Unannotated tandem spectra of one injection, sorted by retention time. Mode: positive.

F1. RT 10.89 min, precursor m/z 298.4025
#	mass/charge	rel. int.
1	120.0532	0.08
2	123.1180	0.07
3	141.0837	0.05
4	147.0218	0.09
5	163.0530	0.07
6	165.0426	0.12
7	166.0521	0.05
8	178.9638	0.07
9	179.9781	0.14
10	214.9007	0.06
11	245.2094	0.07
12	252.1468	0.08
13	262.1154	0.05
14	279.1241	0.54
15	280.0217	1.00
16	281.0937	0.09
17	294.9594	0.05

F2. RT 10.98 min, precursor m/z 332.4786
#	mass/charge	rel. int.
1	240.2083	1.00
2	241.2404	0.16
3	312.2765	0.17
4	313.2083	0.16

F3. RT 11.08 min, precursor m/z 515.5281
#	mass/charge	rel. int.
1	184.9940	0.27
2	259.1022	0.32
3	339.0948	0.20
4	353.2097	1.00
5	354.2314	0.17
6	417.2413	0.18
7	423.1965	0.14
8	426.1469	0.13
9	437.1178	0.21
10	448.3343	0.14
11	462.3343	0.18
12	466.3987	0.17
13	480.0529	0.19
14	483.5237	0.15
15	492.5311	0.13
16	498.2350	0.42
17	499.0657	0.19
18	499.2822	0.15

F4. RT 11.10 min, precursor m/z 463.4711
#	mass/charge	rel. int.
1	198.9878	0.10
2	215.0787	0.10
3	242.9729	0.05
4	337.0643	1.00
5	338.0722	0.21
6	377.0894	0.21

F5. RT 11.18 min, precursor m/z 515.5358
#	mass/charge	rel. int.
1	241.0218	0.29
2	258.8708	0.11
3	259.0811	0.20
4	283.1476	0.22
5	339.1082	0.13
6	346.3557	0.18
7	349.1129	0.13
8	380.2361	0.31
9	389.1287	0.12
10	452.1277	0.13
11	462.9906	0.13
12	470.9912	0.15
13	478.2080	0.27
14	487.3050	0.16
15	496.2563	0.47
16	497.2940	1.00
17	498.1336	0.60
18	499.2242	0.23

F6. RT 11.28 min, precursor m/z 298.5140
#	mass/charge	rel. int.
1	104.9889	0.28
2	125.0218	0.30
3	149.1944	0.26
4	182.0530	0.48
5	221.0531	0.30
6	245.1803	0.44
7	255.8336	0.22
8	260.1782	0.23
9	261.2048	0.23
10	263.1238	0.52
11	264.0529	0.37
12	268.1467	0.55
13	277.0481	0.41
14	279.1334	0.43
15	279.3288	0.29
16	279.8262	1.00
17	280.0211	0.31
18	281.0839	0.70

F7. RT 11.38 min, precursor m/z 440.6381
#	mass/charge	rel. int.
1	283.2265	0.30
2	284.2415	0.05
3	300.2266	0.09
4	340.2886	1.00
5	341.2625	0.19

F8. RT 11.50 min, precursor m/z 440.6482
#	mass/charge	rel. int.
1	283.2348	0.23
2	284.2218	0.09
3	300.2170	0.07
4	309.1534	0.09
5	340.2748	1.00
6	341.2553	0.26
7	421.3097	0.04
8	422.2758	0.07
9	423.1666	0.08

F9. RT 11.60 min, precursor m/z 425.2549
#	mass/charge	rel. int.
1	191.0603	0.04
2	281.0897	0.07
3	309.0709	0.05
4	341.0934	0.06
5	365.1247	1.00
6	366.1731	0.21
7	369.0530	0.04
8	377.2119	0.05
9	405.2769	0.07
10	406.0641	0.06
11	407.2531	0.21
12	408.1578	0.14

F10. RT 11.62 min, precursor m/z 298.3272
#	mass/charge	rel. int.
1	109.0690	0.11
2	129.0226	0.13
3	149.0665	0.09
4	153.1757	0.10
5	169.9320	0.09
6	179.9562	0.24
7	206.0761	0.08
8	214.9596	0.12
9	243.0969	0.35
10	251.1595	0.38
11	267.1272	0.12
12	269.1550	0.17
13	278.1746	0.24
14	279.1605	1.00
15	279.6930	0.27
16	280.0664	0.96
17	281.1526	0.08
18	296.1714	0.10

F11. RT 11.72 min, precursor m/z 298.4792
#	mass/charge	rel. int.
1	151.9550	0.14
2	153.0219	0.10
3	180.0280	0.91
4	199.1007	0.22
5	208.1469	0.12
6	233.2628	0.22
7	239.0587	0.11
8	243.1702	0.10
9	256.2786	0.11
10	261.0757	0.12
11	278.1536	0.15
12	278.7289	0.12
13	279.1203	0.58
14	279.8603	1.00
15	280.1092	0.29
16	281.1254	0.37
17	289.8346	0.18
18	296.3553	0.16

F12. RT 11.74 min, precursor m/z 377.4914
#	mass/charge	rel. int.
1	183.0655	0.16
2	195.0741	0.20
3	197.0572	0.10
4	199.0766	0.08
5	209.1014	0.07
6	213.0872	0.12
7	237.0723	0.09
8	251.0800	0.39
9	253.1268	0.23
10	265.1457	0.07
11	269.1492	0.11
12	279.1967	0.12
13	283.1243	0.18
14	293.1667	1.00
15	297.2126	0.16
16	307.1872	0.28
17	311.2041	0.07
18	359.0968	0.08

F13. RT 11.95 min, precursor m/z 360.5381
#	mass/charge	rel. int.
1	268.2549	1.00
2	269.2647	0.22
3	323.3636	0.05
4	340.2150	0.08
5	341.3116	0.34
6	342.1718	0.08
7	343.0972	0.07

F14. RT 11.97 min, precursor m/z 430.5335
#	mass/charge	rel. int.
1	311.2721	1.00
2	312.2728	0.36
3	317.1310	0.04
4	332.1084	0.04
5	366.0481	0.05
6	411.2560	0.12
7	412.3481	0.10
8	413.2373	0.06

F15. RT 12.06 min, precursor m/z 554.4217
#	mass/charge	rel. int.
1	283.2152	0.28
2	284.2307	0.06
3	340.2722	1.00
4	341.3395	0.18
5	537.2057	0.07
6	538.3815	0.05

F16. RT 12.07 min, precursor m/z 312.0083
#	mass/charge	rel. int.
1	135.0033	0.04
2	149.0686	0.05
3	153.0792	0.04
4	163.0550	0.07
5	167.0781	0.04
6	171.0652	0.05
7	181.1002	0.04
8	185.0979	0.07
9	191.0826	0.05
10	195.0817	0.06
11	199.0657	0.05
12	209.1396	0.04
13	213.0741	0.08
14	227.1284	0.08
15	241.1148	0.07
16	275.1901	0.40
17	293.2040	1.00
18	294.2469	0.14

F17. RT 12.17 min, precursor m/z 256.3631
#	mass/charge	rel. int.
1	100.0495	0.08
2	102.1120	1.00
3	107.0874	0.05
4	111.0391	0.04
5	116.1056	0.46
6	121.0768	0.06
7	130.0448	0.12
8	144.0483	0.08
9	158.1472	0.10
10	159.1462	0.05
11	172.0705	0.15
12	186.1443	0.16
13	200.1268	0.20
14	214.1201	0.06
15	215.0371	0.05
16	219.1794	0.04
17	236.1763	0.05

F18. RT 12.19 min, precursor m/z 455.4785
#	mass/charge	rel. int.
1	185.0669	0.68
2	198.1153	0.21
3	199.0337	0.26
4	239.0292	0.24
5	341.2727	0.17
6	393.2242	0.28
7	399.2042	0.17
8	409.2040	0.17
9	413.2535	0.39
10	429.2853	0.21
11	435.1153	0.17
12	436.1474	0.28
13	437.2879	1.00
14	438.3143	0.76
15	440.3029	0.17
16	450.7867	0.39
17	451.4941	0.19
18	453.7097	0.17

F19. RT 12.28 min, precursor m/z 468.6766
#	mass/charge	rel. int.
1	311.2185	0.31
2	312.2665	0.05
3	328.2519	0.10
4	368.3043	1.00
5	369.2981	0.24

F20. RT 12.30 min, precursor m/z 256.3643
#	mass/charge	rel. int.
1	102.0930	0.91
2	116.0578	0.38
3	121.0832	0.18
4	130.0212	0.12
5	141.0064	0.12
6	144.9995	0.14
7	147.0119	0.15
8	153.0850	0.18
9	158.9800	0.18
10	171.0738	0.15
11	186.1621	0.29
12	187.0533	0.12
13	207.0843	0.13
14	219.1115	0.41
15	220.1226	0.39
16	233.8197	0.23
17	237.1422	1.00
18	238.1192	0.32

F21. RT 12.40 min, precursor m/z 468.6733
#	mass/charge	rel. int.
1	311.2557	0.27
2	312.2925	0.11
3	328.3025	0.10
4	368.3102	1.00
5	369.3211	0.24

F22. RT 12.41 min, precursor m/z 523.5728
#	mass/charge	rel. int.
1	208.1226	0.73
2	225.1761	0.17
3	249.1181	0.31
4	267.1982	0.36
5	268.1568	0.39
6	327.1040	0.67
7	359.1328	0.47
8	359.7408	0.24
9	380.3230	0.34
10	398.3711	1.00
11	399.3387	0.23
12	478.0851	0.25
13	488.2595	0.17
14	504.1864	0.22
15	504.5168	0.26
16	505.2998	0.94
17	506.3570	0.57
18	507.3456	0.32

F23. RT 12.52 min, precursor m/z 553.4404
#	mass/charge	rel. int.
1	419.1011	1.00
2	420.1138	0.28
3	420.9816	0.04
4	454.3251	0.17
5	533.9921	0.05

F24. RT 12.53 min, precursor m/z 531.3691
#	mass/charge	rel. int.
1	220.0688	0.27
2	235.1113	0.78
3	236.0925	0.14
4	237.1414	0.16
5	243.0026	0.41
6	261.0220	0.14
7	279.0317	0.15
8	307.0144	0.73
9	308.0593	0.08
10	397.1349	0.55
11	398.0630	0.13
12	411.1174	1.00
13	412.1328	0.16
14	495.3167	0.16
15	513.1276	0.07
16	514.1251	0.11
17	515.4074	0.36
18	516.4238	0.18

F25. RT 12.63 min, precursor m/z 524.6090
#	mass/charge	rel. int.
1	239.9655	0.04
2	313.2124	1.00
3	314.2321	0.21
4	331.2016	0.08
5	357.6557	0.11
6	358.1239	0.04
7	358.7016	0.04
8	359.1399	0.79
9	360.1690	0.41
10	360.7139	0.11
11	361.1087	0.06

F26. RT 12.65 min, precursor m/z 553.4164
#	mass/charge	rel. int.
1	256.8049	0.19
2	257.1012	0.27
3	313.1357	0.37
4	369.0249	0.14
5	388.1468	0.20
6	419.0695	1.00
7	420.2375	0.22
8	421.1500	0.14
9	465.2658	0.25
10	467.7417	0.15
11	493.2674	0.16
12	507.2085	0.18
13	534.3350	0.43
14	535.3367	0.19
15	536.4915	0.30
16	537.0620	0.21
17	537.2776	0.36
18	544.2407	0.14

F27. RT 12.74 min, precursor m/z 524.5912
#	mass/charge	rel. int.
1	177.0386	0.31
2	298.1540	0.25
3	313.2726	0.80
4	327.0861	0.67
5	329.0588	0.26
6	359.1606	0.97
7	360.1458	0.48
8	424.3477	0.78
9	425.3394	0.30
10	435.2196	0.26
11	465.2324	0.39
12	479.2437	0.57
13	488.9188	0.24
14	494.2916	0.29
15	505.2725	1.00
16	506.2546	0.69
17	507.2539	0.31
18	515.1782	0.26

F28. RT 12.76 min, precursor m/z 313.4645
#	mass/charge	rel. int.
1	109.1020	0.48
2	137.1740	0.21
3	144.9753	0.35
4	182.9287	0.16
5	195.1992	0.34
6	217.1291	0.41
7	226.2392	0.22
8	251.9143	0.22
9	257.2521	0.62
10	277.1062	0.57
11	286.1411	0.26
12	293.8995	0.47
13	294.1373	0.54
14	295.1259	0.86
15	296.2338	1.00

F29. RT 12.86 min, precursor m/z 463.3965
#	mass/charge	rel. int.
1	185.0551	0.09
2	199.0989	0.09
3	265.1333	0.10
4	307.0588	0.09
5	349.1605	0.15
6	355.1272	1.00
7	356.1814	0.27
8	399.2563	0.09
9	403.2388	0.09
10	417.2353	0.09
11	419.2300	0.13
12	422.1215	0.13
13	423.1190	0.13
14	427.2396	0.25
15	443.3115	0.35
16	444.2565	0.38
17	445.2740	0.27
18	447.2733	0.15

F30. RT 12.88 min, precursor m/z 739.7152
#	mass/charge	rel. int.
1	339.0558	0.32
2	456.3268	0.99
3	475.3109	0.34
4	482.2715	0.36
5	599.4399	0.74
6	657.5494	0.26
7	691.0671	0.50
8	692.3743	0.34
9	708.2996	0.34
10	719.1135	0.34
11	719.6128	0.40
12	720.1871	0.56
13	721.3735	0.27
14	721.6735	0.26
15	722.0333	0.27
16	723.4460	0.25
17	724.3271	0.37
18	737.4373	1.00

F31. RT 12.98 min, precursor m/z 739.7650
#	mass/charge	rel. int.
1	283.2384	0.12
2	439.2530	0.09
3	448.0540	0.10
4	456.3538	0.18
5	482.3595	0.14
6	483.4010	0.18
7	599.4192	0.12
8	606.2751	0.11
9	628.3571	0.08
10	639.1815	0.09
11	703.0889	0.09
12	720.2711	0.20
13	721.2308	0.12
14	722.2786	0.10
15	723.3031	0.09
16	729.1678	0.09
17	737.4309	1.00
18	737.8652	0.27

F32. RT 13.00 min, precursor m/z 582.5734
#	mass/charge	rel. int.
1	311.2191	0.12
2	368.3248	1.00
3	369.2254	0.17
4	381.2000	0.12
5	425.2757	0.10
6	463.2011	0.14
7	482.3713	0.14
8	483.2335	0.13
9	535.2618	0.20
10	541.0706	0.10
11	547.2973	0.11
12	551.7252	0.10
13	563.1735	0.14
14	564.3505	0.63
15	565.2116	0.22
16	566.3033	0.22
17	567.2751	0.11
18	572.1595	0.12

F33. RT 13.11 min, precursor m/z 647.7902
#	mass/charge	rel. int.
1	234.8948	0.05
2	291.0941	0.13
3	329.1222	0.16
4	330.0757	0.07
5	347.0858	0.15
6	385.1627	0.47
7	386.1625	0.09
8	403.1871	0.05
9	441.2356	1.00
10	442.2414	0.40
11	443.2564	0.05
12	535.2209	0.10
13	591.2741	0.50
14	592.2924	0.14
15	603.2778	0.05
16	611.3979	0.16
17	628.4023	0.12
18	629.4282	0.06

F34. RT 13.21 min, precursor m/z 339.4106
#	mass/charge	rel. int.
1	163.1481	0.07
2	181.0728	0.05
3	185.1333	0.06
4	191.1760	0.06
5	213.1102	0.06
6	219.1093	0.05
7	223.1597	0.06
8	227.1021	0.09
9	241.0853	0.09
10	251.2159	0.04
11	255.2326	0.06
12	269.2042	0.06
13	303.2426	0.38
14	304.2421	0.06
15	321.2635	1.00
16	322.2278	0.22

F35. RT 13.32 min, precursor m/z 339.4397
#	mass/charge	rel. int.
1	120.9862	0.11
2	162.9595	0.07
3	182.9950	0.09
4	195.0719	0.08
5	199.0469	0.09
6	209.0777	0.14
7	213.1156	0.15
8	240.1251	0.09
9	241.1245	0.07
10	255.1701	0.07
11	269.1330	0.10
12	274.9915	0.08
13	282.7106	0.07
14	283.2013	0.08
15	303.2153	0.59
16	321.3017	1.00
17	322.1409	0.09
18	322.3329	0.12

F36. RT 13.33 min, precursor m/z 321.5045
#	mass/charge	rel. int.
1	109.1376	0.09
2	111.0723	0.09
3	121.0680	0.14
4	137.1705	0.15
5	161.9748	0.11
6	207.2502	0.10
7	219.1119	0.09
8	228.7406	0.13
9	233.1115	0.08
10	247.0549	0.09
11	250.9819	0.10
12	274.0579	0.09
13	290.0551	0.76
14	290.9772	0.14
15	298.1517	0.11
16	303.2075	1.00
17	304.0788	0.13
18	305.1272	0.09

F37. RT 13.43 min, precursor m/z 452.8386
#	mass/charge	rel. int.
1	172.1696	0.06
2	184.1899	0.06
3	310.2961	0.13
4	312.3233	1.00
5	313.3076	0.26

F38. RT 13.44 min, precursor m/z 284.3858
#	mass/charge	rel. int.
1	102.1093	0.50
2	116.0948	0.34
3	121.1505	0.14
4	125.0836	0.11
5	129.1154	0.12
6	135.0563	0.11
7	153.0485	0.12
8	157.0029	0.22
9	172.2205	0.13
10	186.1317	0.13
11	187.0795	0.14
12	198.9342	0.13
13	200.1159	0.17
14	213.0504	0.25
15	227.0545	0.19
16	228.1729	0.29
17	247.1609	0.78
18	265.2068	1.00

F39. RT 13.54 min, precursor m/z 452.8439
#	mass/charge	rel. int.
1	172.1352	0.07
2	184.2106	0.07
3	310.3194	0.12
4	312.3117	1.00
5	313.3352	0.23

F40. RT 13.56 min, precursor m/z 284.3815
#	mass/charge	rel. int.
1	102.0550	0.53
2	107.0386	0.24
3	111.0665	0.23
4	116.1349	0.60
5	130.0048	0.25
6	134.0890	0.23
7	177.1510	0.25
8	186.0846	0.39
9	189.1336	0.26
10	199.0318	0.35
11	213.1146	0.27
12	214.0839	0.19
13	247.1974	0.74
14	261.7365	0.30
15	265.0127	0.54
16	265.2328	1.00
17	266.1145	0.40
18	267.1698	0.30

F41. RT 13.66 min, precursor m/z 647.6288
#	mass/charge	rel. int.
1	234.9642	0.07
2	291.0110	0.14
3	329.1208	0.18
4	347.0414	0.07
5	367.1035	0.05
6	385.1930	0.24
7	386.1932	0.14
8	441.2593	1.00
9	442.2459	0.21
10	535.1335	0.06
11	591.2659	0.50
12	592.3259	0.15
13	593.3719	0.06
14	613.2329	0.06
15	629.2692	0.18
16	630.2866	0.08
17	631.2769	0.05
18	636.2438	0.05

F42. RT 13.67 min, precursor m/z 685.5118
#	mass/charge	rel. int.
1	297.1698	0.36
2	413.1124	1.00
3	523.2780	0.32
4	539.1265	0.35
5	549.2588	0.34
6	596.1859	0.26
7	638.2728	0.38
8	641.3839	0.27
9	645.6484	0.26
10	649.0235	0.30
11	649.2921	0.25
12	665.2828	0.67
13	666.1545	0.56
14	666.4309	0.55
15	666.6445	0.33
16	667.4048	0.40
17	668.2968	0.70
18	683.4058	0.75

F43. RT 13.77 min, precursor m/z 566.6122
#	mass/charge	rel. int.
1	254.0223	0.05
2	341.2709	1.00
3	342.2733	0.16
4	359.1467	0.04
5	385.6734	0.06
6	386.2332	0.04
7	386.7500	0.06
8	387.2088	0.95
9	387.6799	0.56
10	388.1757	0.52
11	388.6652	0.12
12	389.2081	0.10
13	415.1870	0.05
14	435.1679	0.05
15	489.2701	0.05
16	507.1731	0.09

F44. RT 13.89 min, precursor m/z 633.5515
#	mass/charge	rel. int.
1	377.1588	0.06
2	481.4198	0.04
3	495.3692	0.05
4	499.1671	0.11
5	505.7447	0.04
6	511.1822	0.05
7	516.5930	0.04
8	587.3379	0.05
9	596.3593	0.05
10	601.1833	1.00
11	602.2072	0.41
12	602.5906	0.04
13	603.1804	0.08
14	614.2641	0.04
15	615.3754	0.05
16	617.2572	0.06
17	631.2853	0.06

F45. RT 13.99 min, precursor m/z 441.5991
#	mass/charge	rel. int.
1	135.0592	0.20
2	145.1912	0.34
3	149.1191	0.35
4	174.0219	0.28
5	175.0460	0.31
6	191.1775	0.44
7	215.1583	0.58
8	231.0973	0.33
9	233.0557	0.58
10	235.1022	0.58
11	269.1273	0.23
12	271.1162	0.28
13	287.1565	0.55
14	297.1689	0.37
15	405.3174	0.38
16	423.2901	1.00
17	424.3116	0.68
18	425.3715	0.53

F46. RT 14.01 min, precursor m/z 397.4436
#	mass/charge	rel. int.
1	251.0602	0.24
2	255.1083	0.15
3	269.1270	0.63
4	271.1893	0.16
5	283.0960	0.20
6	293.2673	0.59
7	294.0331	0.23
8	298.1950	0.18
9	307.0905	0.17
10	308.1358	0.25
11	311.1467	1.00
12	312.1470	0.30
13	325.2067	0.37
14	356.8366	0.24
15	377.2201	0.57
16	378.3164	0.65
17	381.1361	0.25
18	392.3344	0.19

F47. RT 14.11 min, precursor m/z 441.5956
#	mass/charge	rel. int.
1	138.9838	0.22
2	172.1467	0.17
3	177.1584	0.21
4	233.0688	0.25
5	253.1925	0.19
6	281.1608	0.17
7	284.2759	0.29
8	287.1594	0.19
9	321.1837	0.16
10	338.3035	0.17
11	340.0857	0.18
12	345.1595	0.19
13	381.1905	0.18
14	399.2066	0.16
15	423.2355	0.71
16	424.2920	1.00
17	424.8180	0.16
18	425.5085	0.23

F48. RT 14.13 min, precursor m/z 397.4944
#	mass/charge	rel. int.
1	149.0670	0.21
2	159.0502	0.44
3	173.0389	0.26
4	187.0536	0.37
5	201.0306	0.28
6	213.0202	0.27
7	241.1399	0.24
8	255.1213	0.22
9	269.1305	0.61
10	270.1884	0.27
11	283.0989	0.36
12	293.1453	0.26
13	297.2437	0.44
14	311.1567	1.00
15	312.1508	0.22
16	377.2251	0.65
17	378.2453	0.37
18	379.0754	0.35

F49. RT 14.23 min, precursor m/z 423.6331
#	mass/charge	rel. int.
1	132.9055	0.29
2	173.0851	0.22
3	187.1779	0.20
4	195.0890	0.22
5	209.8967	0.22
6	216.1158	0.24
7	243.1633	0.45
8	244.9318	0.41
9	254.8973	0.20
10	273.0562	0.24
11	321.1728	0.22
12	323.2101	0.21
13	337.1937	0.20
14	379.2831	0.21
15	392.8725	0.22
16	405.2625	1.00
17	406.3373	0.30
18	407.3204	0.51

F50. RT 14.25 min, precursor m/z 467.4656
#	mass/charge	rel. int.
1	214.2261	0.45
2	242.2061	0.85
3	243.0413	0.15
4	270.2253	0.88
5	271.3313	0.26
6	283.2170	0.14
7	298.3127	1.00
8	299.2903	0.27
9	353.1302	0.29
10	368.3185	0.21
11	420.0642	0.17
12	425.2601	0.19
13	426.1709	0.14
14	427.1685	0.32
15	447.2367	0.14
16	448.2803	0.58
17	449.2926	0.47
18	459.4958	0.14

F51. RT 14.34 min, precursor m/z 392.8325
#	mass/charge	rel. int.
1	113.0834	0.16
2	148.9250	1.00
3	149.9348	0.12
4	166.9604	0.22
5	259.9956	0.08
6	260.2475	0.05
7	260.8853	0.06
8	279.0028	0.61
9	279.9974	0.04
10	281.0602	0.22

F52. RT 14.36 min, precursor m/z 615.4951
#	mass/charge	rel. int.
1	256.1368	0.25
2	299.0530	0.18
3	307.2045	0.93
4	308.0684	0.20
5	308.3372	0.15
6	330.1158	0.21
7	331.1309	1.00
8	335.1824	0.18
9	376.8986	0.15
10	441.4371	0.16
11	487.2113	0.15
12	504.4270	0.15
13	514.2198	0.43
14	553.2460	0.15
15	569.2249	0.17
16	583.2717	0.15
17	598.5428	0.31
18	599.4158	0.18

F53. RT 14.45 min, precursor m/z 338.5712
#	mass/charge	rel. int.
1	111.1087	0.08
2	121.0959	0.05
3	123.1043	0.05
4	135.1068	0.12
5	149.1176	0.12
6	163.1140	0.09
7	177.1012	0.08
8	191.1123	0.07
9	219.1624	0.07
10	226.1913	0.07
11	233.1739	0.05
12	240.1948	0.07
13	254.1980	0.07
14	282.2611	0.08
15	303.2710	0.96
16	304.2631	0.24
17	321.2343	1.00
18	322.2383	0.25

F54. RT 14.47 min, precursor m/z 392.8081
#	mass/charge	rel. int.
1	112.8952	0.06
2	148.9706	1.00
3	149.9427	0.09
4	166.9424	0.18
5	227.1127	0.07
6	259.9182	0.09
7	260.7563	0.10
8	260.9842	0.09
9	263.0513	0.05
10	267.0352	0.07
11	268.1705	0.10
12	275.9425	0.04
13	279.0055	0.41
14	279.9207	0.07
15	281.1096	0.14
16	289.1142	0.08
17	307.1055	0.05
18	380.6734	0.06

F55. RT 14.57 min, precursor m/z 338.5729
#	mass/charge	rel. int.
1	109.1157	0.05
2	111.0971	0.07
3	123.1152	0.08
4	135.0719	0.08
5	139.0531	0.05
6	149.0715	0.11
7	163.0858	0.08
8	177.0518	0.09
9	209.1483	0.05
10	219.1589	0.06
11	240.1991	0.06
12	247.2155	0.06
13	254.2042	0.10
14	268.2123	0.05
15	303.2628	0.79
16	304.2286	0.13
17	321.2655	1.00
18	322.2199	0.13

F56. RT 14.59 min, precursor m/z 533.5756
#	mass/charge	rel. int.
1	181.0214	0.22
2	195.0244	0.69
3	209.0599	0.21
4	251.0363	0.25
5	349.1224	0.27
6	362.2215	0.15
7	363.0258	0.13
8	377.1326	0.29
9	391.1436	1.00
10	420.0344	0.22
11	433.1242	0.16
12	461.2683	0.54
13	489.1978	0.65
14	490.1422	0.22
15	514.2549	0.14
16	517.3048	0.12
17	522.7784	0.14
18	531.2571	0.18

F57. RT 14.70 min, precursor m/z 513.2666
#	mass/charge	rel. int.
1	185.0594	0.18
2	230.1262	0.18
3	283.2199	0.33
4	284.0845	0.26
5	327.0606	0.44
6	328.2213	0.22
7	339.1875	0.19
8	453.1846	0.26
9	471.1435	0.18
10	476.0411	0.32
11	477.3571	0.26
12	478.1841	0.17
13	478.3564	0.19
14	479.3615	0.37
15	495.3466	0.53
16	496.1691	0.19
17	505.1341	0.32
18	511.3518	1.00

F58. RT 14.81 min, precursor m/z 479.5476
#	mass/charge	rel. int.
1	189.1611	0.06
2	197.0741	1.00
3	198.0263	0.08
4	238.9823	0.05
5	322.2224	0.05
6	324.0847	0.05
7	337.0059	0.09
8	339.1595	0.10
9	353.2423	0.06
10	359.0275	0.17
11	363.3370	0.05
12	381.3290	0.05
13	396.0854	0.06
14	422.0846	0.05
15	433.4799	0.05
16	461.2784	0.19
17	462.2398	0.06
18	463.2042	0.06

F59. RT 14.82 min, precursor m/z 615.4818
#	mass/charge	rel. int.
1	313.1358	0.09
2	357.9395	0.11
3	359.0424	0.14
4	361.2347	0.10
5	415.2514	0.18
6	416.1600	0.11
7	447.1803	0.10
8	453.8177	0.11
9	484.3436	0.14
10	513.4620	0.10
11	557.3414	0.41
12	558.3929	0.13
13	579.2981	0.19
14	595.4283	0.14
15	596.4591	1.00
16	597.3057	0.32
17	599.2566	0.23
18	613.3981	0.60

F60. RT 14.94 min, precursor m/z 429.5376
#	mass/charge	rel. int.
1	131.0454	0.09
2	145.0636	0.10
3	147.1138	0.10
4	159.0604	0.14
5	171.0762	0.11
6	175.0364	0.22
7	177.1068	0.09
8	185.0480	0.09
9	239.0895	0.09
10	253.1545	0.16
11	285.1456	0.10
12	295.1803	0.11
13	303.1845	0.11
14	369.3568	0.09
15	393.2996	0.57
16	394.3094	0.16
17	411.3010	1.00
18	412.2776	0.35

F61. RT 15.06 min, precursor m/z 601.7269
#	mass/charge	rel. int.
1	263.2729	0.17
2	265.1686	0.22
3	319.3297	0.17
4	321.2244	0.17
5	339.2119	0.18
6	415.1878	0.29
7	476.2521	0.22
8	491.2509	0.27
9	528.4102	0.28
10	531.1364	0.18
11	533.2941	1.00
12	534.3148	0.35
13	545.3923	0.27
14	546.3627	0.18
15	567.3844	0.19
16	570.4229	0.19
17	583.1637	0.22
18	599.3892	0.18

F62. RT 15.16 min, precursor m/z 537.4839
#	mass/charge	rel. int.
1	196.9698	0.17
2	213.0508	0.06
3	255.0834	1.00
4	256.1253	0.13
5	284.2845	0.15
6	298.2668	0.13
7	299.2971	0.05
8	441.0306	0.06
9	441.2220	0.04
10	497.1947	0.64

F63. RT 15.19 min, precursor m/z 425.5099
#	mass/charge	rel. int.
1	186.0188	0.12
2	202.2093	0.09
3	203.0218	0.10
4	239.0815	0.24
5	244.1515	0.30
6	282.2616	0.08
7	301.0621	0.17
8	309.1599	0.10
9	340.1003	0.17
10	365.1180	0.15
11	367.2337	0.15
12	378.1446	0.09
13	379.1670	0.22
14	406.2453	0.12
15	407.1589	1.00
16	408.0389	0.14
17	408.2849	0.14
18	409.2961	0.10

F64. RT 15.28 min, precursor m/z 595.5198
#	mass/charge	rel. int.
1	255.1180	0.28
2	271.0660	0.23
3	313.1259	1.00
4	314.1085	0.12
5	549.3153	0.07

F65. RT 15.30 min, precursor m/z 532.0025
#	mass/charge	rel. int.
1	195.0157	1.00
2	195.9962	0.24
3	197.0215	0.13
4	210.9594	0.12
5	249.0385	0.11
6	251.1043	0.56
7	259.1781	0.14
8	325.1157	0.14
9	349.1113	0.28
10	359.1967	0.34
11	371.2810	0.19
12	445.1657	0.13
13	459.0531	0.11
14	477.3343	0.11
15	512.0851	0.12
16	513.2344	0.13
17	515.1523	0.27
18	516.2908	0.14

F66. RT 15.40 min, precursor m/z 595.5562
#	mass/charge	rel. int.
1	255.0845	0.32
2	271.0455	0.16
3	313.1213	1.00
4	314.1259	0.14

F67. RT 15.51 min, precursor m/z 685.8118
#	mass/charge	rel. int.
1	374.8344	0.36
2	428.9671	1.00
3	431.0478	0.70
4	437.0842	0.27
5	493.4594	0.37
6	511.2405	0.24
7	515.3773	0.62
8	515.7744	0.44
9	557.2421	0.22
10	573.3860	0.35
11	616.3354	0.48
12	620.3344	0.23
13	624.1469	0.32
14	635.6157	0.39
15	640.1853	0.41
16	647.4288	0.35
17	657.3423	0.56
18	658.2723	0.21

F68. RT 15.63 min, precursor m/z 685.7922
#	mass/charge	rel. int.
1	367.2051	0.06
2	385.1157	0.50
3	413.1468	0.61
4	429.8934	0.06
5	432.0222	0.44
6	508.7409	0.54
7	510.1781	0.29
8	515.3904	0.16
9	556.7192	1.00
10	584.2368	0.04
11	615.3325	0.09
12	628.9041	0.43
13	640.0526	0.27
14	640.3085	0.41
15	649.0536	0.15
16	649.6237	0.25
17	682.4639	0.07
18	683.2381	0.08

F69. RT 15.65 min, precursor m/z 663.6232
#	mass/charge	rel. int.
1	495.1999	0.26
2	496.2745	0.15
3	551.2791	0.87
4	552.2380	0.32
5	553.2120	0.07
6	607.2787	1.00
7	608.2261	0.35

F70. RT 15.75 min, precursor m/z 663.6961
#	mass/charge	rel. int.
1	495.2513	0.22
2	496.2160	0.13
3	551.2634	0.88
4	552.2491	0.37
5	607.2617	1.00
6	608.2695	0.34

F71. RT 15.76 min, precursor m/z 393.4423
#	mass/charge	rel. int.
1	195.0373	0.06
2	197.0905	0.06
3	215.0670	0.06
4	225.0445	0.06
5	227.1582	0.08
6	249.1018	0.09
7	251.1300	0.19
8	265.1638	0.14
9	267.0756	0.23
10	268.0917	1.00
11	269.1012	0.46
12	291.1835	0.12
13	309.2195	0.10
14	335.1997	0.12
15	349.2691	0.12
16	359.9905	0.06
17	375.1972	0.26
18	377.2622	0.06

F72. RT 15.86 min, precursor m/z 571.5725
#	mass/charge	rel. int.
1	235.0501	1.00
2	236.0558	0.11
3	291.0723	0.79
4	292.0678	0.14
5	337.2627	0.05
6	359.3155	0.08
7	371.0998	0.10
8	487.1782	0.07
9	535.2238	0.06
10	537.3560	0.04
11	555.3049	0.05

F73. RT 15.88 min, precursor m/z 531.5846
#	mass/charge	rel. int.
1	195.0117	1.00
2	205.9594	0.07
3	251.0437	0.70
4	252.1141	0.08
5	303.1780	0.07
6	305.1711	0.07
7	313.0864	0.08
8	337.2356	0.27
9	338.1603	0.11
10	349.1431	0.15
11	350.0595	0.07
12	359.1721	0.23
13	361.2087	0.10
14	421.4279	0.07
15	439.3622	0.07
16	513.3590	0.17
17	514.2538	0.15
18	515.2821	0.12

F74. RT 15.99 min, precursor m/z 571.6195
#	mass/charge	rel. int.
1	235.0437	1.00
2	236.0604	0.11
3	256.8690	0.06
4	266.1909	0.06
5	283.2236	0.14
6	291.0812	0.63
7	292.1359	0.07
8	297.2322	0.07
9	317.1847	0.11
10	337.2713	0.08
11	359.0888	0.09
12	371.1369	0.43
13	372.0863	0.08
14	411.2979	0.07
15	552.4114	0.08
16	553.1525	0.07
17	554.3131	0.12
18	555.2461	0.10

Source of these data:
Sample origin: Fungi
Instrument: amaZon X
Preparation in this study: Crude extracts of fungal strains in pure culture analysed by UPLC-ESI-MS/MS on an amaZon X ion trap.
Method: UPLC-ESI-MS/MS, amaZon X
Material: crude extract of pure fungal culture
Setting: root endosphere isolate
Data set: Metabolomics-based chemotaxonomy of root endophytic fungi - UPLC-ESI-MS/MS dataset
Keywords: Endophytes, Fungi
